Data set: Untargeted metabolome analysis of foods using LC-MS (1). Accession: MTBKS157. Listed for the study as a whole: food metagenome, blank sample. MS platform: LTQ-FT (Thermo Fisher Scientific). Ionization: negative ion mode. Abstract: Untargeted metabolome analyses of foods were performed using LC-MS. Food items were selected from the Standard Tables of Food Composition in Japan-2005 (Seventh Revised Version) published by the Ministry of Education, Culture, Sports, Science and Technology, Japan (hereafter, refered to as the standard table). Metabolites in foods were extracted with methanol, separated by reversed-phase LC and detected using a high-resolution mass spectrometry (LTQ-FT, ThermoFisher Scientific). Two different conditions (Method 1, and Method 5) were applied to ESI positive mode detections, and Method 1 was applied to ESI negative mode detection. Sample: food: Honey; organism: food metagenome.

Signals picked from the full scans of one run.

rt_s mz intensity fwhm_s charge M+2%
669 1411.362 7.5e4 13 1 30
669 690.502 7.0e4 20 - -
669 613.782 6.6e4 18 - -
669 1197.300 6.5e4 15 1 -
672 1035.303 2.1e6 20 1 12
672 827.253 5.8e5 17 1 8
672 1249.319 1.7e5 17 1 17
672 795.169 1.5e5 13 1 -
672 1038.290 5.7e4 12 - -
672 789.141 5.6e4 7 - -
674 711.208 4.1e6 14 1 5
674 1087.274 1.8e5 16 1 14
674 763.167 1.1e5 9 - -
674 565.041 7.6e4 24 - -
674 999.263 6.4e4 14 1 -
676 665.205 9.9e5 17 1 4
676 727.203 3.1e5 17 1 -
676 1121.351 1.4e5 10 1 15
676 1377.407 1.3e5 14 1 24
676 1283.397 1.2e5 10 1 18
676 473.158 1.2e5 18 - -
676 813.248 6.9e4 12 1 -
676 941.223 6.1e4 12 1 -
676 880.255 5.7e4 10 - -
676 1290.361 5.4e4 8 1 -
678 797.255 5.7e5 12 1 6
678 925.228 4.0e5 14 1 12
678 681.200 1.8e5 18 1 -
678 651.201 1.7e5 10 1 -
678 959.304 1.5e5 10 1 15
678 770.244 1.2e5 14 1 -
678 889.252 7.4e4 23 1 -
678 843.090 7.2e4 69 - -
678 690.518 7.1e4 28 - -
678 613.802 5.7e4 23 - -
678 1021.290 5.4e4 14 - -
679 635.206 1.1e6 10 1 3
679 565.156 3.3e5 14 1 -
679 608.197 1.8e5 12 1 -
679 1185.353 1.0e5 10 1 -
679 718.206 9.9e4 12 1 -
679 837.215 8.6e4 12 - -
679 811.271 8.0e4 12 - -
679 1331.403 7.8e4 14 1 25
679 1301.407 7.6e4 10 1 -
679 843.248 7.3e4 18 1 -
679 562.069 7.0e4 71 - -
679 339.091 6.7e4 16 - -
679 812.255 6.3e4 10 - -
679 562.948 6.1e4 69 - -
679 259.021 5.6e4 37 - -
679 747.083 5.4e4 71 - -
681 1215.361 8.2e5 12 1 18
681 1169.359 4.0e5 12 1 18
681 649.222 3.3e5 10 1 -
681 1139.361 1.5e5 10 1 -
681 383.116 1.3e5 14 1 -
681 798.240 8.9e4 10 1 -
681 690.532 7.5e4 16 - -
681 962.236 7.4e4 67 - -
681 799.273 6.1e4 10 - -
681 789.176 5.7e4 22 - -
681 443.136 5.4e4 16 - -
681 677.017 5.4e4 71 - -
681 959.670 5.0e4 69 - -
681 1069.309 5.0e4 10 - -
684 549.160 6.5e6 14 1 3
684 1053.312 3.7e6 12 1 11
684 503.156 1.2e6 18 1 2
684 763.179 9.3e5 16 1 5
684 519.151 6.2e5 19 1 3
684 1023.306 3.2e5 12 1 -
684 636.191 3.2e5 10 1 -
684 859.243 1.3e5 12 1 -
684 1267.332 9.1e4 12 1 -
684 425.126 7.9e4 14 1 -
684 964.816 7.5e4 67 - -
684 614.736 6.4e4 71 - -
684 1153.376 6.2e4 8 - -
684 967.410 5.8e4 70 - -
684 535.146 5.7e4 21 - -
684 1120.600 5.6e4 67 - -
684 1124.101 5.4e4 70 - -
684 1137.321 5.0e4 12 2 -
684 1007.277 5.0e4 10 1 -
686 1007.311 1.3e6 14 1 12
686 779.174 1.1e5 20 1 -
686 613.793 6.7e4 24 - -
686 519.209 6.6e4 71 1 -
686 1053.272 6.4e4 14 1 -
686 517.714 6.1e4 74 - -
686 1056.799 5.8e4 10 - -
688 1105.284 4.1e5 12 1 12
688 749.201 9.9e4 12 - -
688 1349.415 9.6e4 12 1 41
688 697.195 9.3e4 16 1 -
688 1227.350 8.3e4 10 2 -
688 750.198 7.9e4 66 - -
688 487.173 6.8e4 12 - -
688 1146.828 5.5e4 12 2 -
